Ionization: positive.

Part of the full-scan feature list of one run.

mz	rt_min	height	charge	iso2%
353.160	6.28	4.6e3	-	-
379.302	6.28	4.6e3	-	-
248.620	6.28	4.0e3	-	-
603.296	6.28	2.0e4	-	-
282.277	6.28	2.0e4	1	-
259.147	6.28	1.5e4	-	-
472.214	6.28	1.4e4	-	-
907.572	6.28	1.2e4	1	-
474.263	6.28	1.1e4	-	-
465.275	6.28	9.2e3	2	-
431.184	6.28	7.5e3	-	-
929.545	6.28	6.3e3	-	-
238.636	6.28	5.6e3	-	-
389.302	6.28	5.2e3	-	-
605.306	6.28	3.9e3	-	-
513.261	6.29	3.1e4	2	-
739.902	6.29	1.3e4	2	-
472.770	6.29	1.3e4	-	-
513.762	6.29	1.2e4	-	-
505.274	6.29	1.2e4	2	-
731.913	6.29	4.3e3	2	-
993.119	6.29	1.2e4	1	-
450.356	6.29	1.1e4	1	-
494.517	6.29	8.3e3	-	-
506.275	6.29	7.5e3	-	-
474.749	6.29	6.9e3	1	-
342.510	6.29	5.8e3	3	-
988.066	6.29	5.5e3	-	-
540.314	6.29	5.0e3	2	-
343.194	6.29	4.1e3	-	-
980.080	6.29	3.9e3	-	-
752.937	6.30	1.3e4	1	-
472.766	6.30	1.2e4	-	-
971.595	6.30	1.2e4	1	26
647.434	6.30	8.6e3	-	-
792.426	6.30	8.1e3	2	-
463.760	6.30	8.1e3	2	-
565.317	6.30	7.6e3	-	-
760.926	6.30	7.2e3	2	-
990.119	6.30	6.7e3	-	-
136.931	6.30	5.4e3	-	-
143.952	6.30	5.1e3	-	-
317.609	6.30	3.9e3	-	-
660.496	6.30	3.8e3	-	-
259.658	6.31	2.7e4	-	-
499.581	6.31	1.7e4	-	-
503.281	6.31	1.6e4	-	-
482.737	6.31	1.5e4	2	-
260.156	6.31	1.2e4	2	-
336.218	6.31	7.8e3	-	-
291.617	6.31	7.7e3	2	-
685.391	6.31	7.0e3	1	-
290.176	6.31	5.9e3	-	-
981.630	6.31	5.4e3	2	-
927.508	6.31	3.9e3	-	-
832.846	6.31	3.8e3	3	-
500.676	6.31	3.2e4	-	-
289.177	6.31	2.5e4	2	-
366.336	6.31	2.3e4	1	-
177.957	6.31	2.0e4	-	-
517.311	6.31	1.8e4	2	-
763.263	6.31	1.4e4	2	-
485.775	6.31	1.1e4	-	-
342.336	6.31	1.1e4	1	-
268.318	6.31	1.0e4	-	-
543.273	6.31	9.0e3	-	-
992.241	6.31	9.0e3	-	-
926.515	6.31	8.6e3	1	-
796.971	6.31	8.2e3	-	-
500.982	6.31	7.7e3	-	-
599.690	6.31	7.6e3	-	-
159.947	6.31	7.5e3	-	-
298.144	6.31	7.0e3	2	-
148.532	6.31	6.7e3	-	-
268.824	6.31	6.0e3	-	-
773.460	6.31	5.6e3	2	-
478.550	6.31	5.5e3	-	-
200.973	6.31	5.1e3	-	-
552.264	6.31	4.5e3	-	-
295.643	6.31	4.0e3	-	-
321.182	6.31	4.0e3	-	-
269.647	6.32	2.8e4	2	-
500.856	6.32	2.8e4	-	-
525.298	6.32	2.2e4	2	-
258.643	6.32	2.0e4	-	-
351.202	6.32	1.5e4	3	-
557.796	6.32	1.5e4	2	-
522.795	6.32	1.5e4	1	-
374.189	6.32	1.3e4	2	-
297.149	6.32	1.3e4	2	-
521.636	6.32	1.2e4	3	-
772.467	6.32	1.0e4	-	-
516.047	6.32	1.0e4	-	-
997.673	6.32	9.2e3	-	-
641.365	6.32	7.8e3	1	-
730.400	6.32	7.2e3	2	-
140.543	6.32	6.6e3	-	-
275.634	6.32	6.4e3	-	-
296.056	6.32	6.0e3	-	-
507.550	6.32	5.3e3	-	-
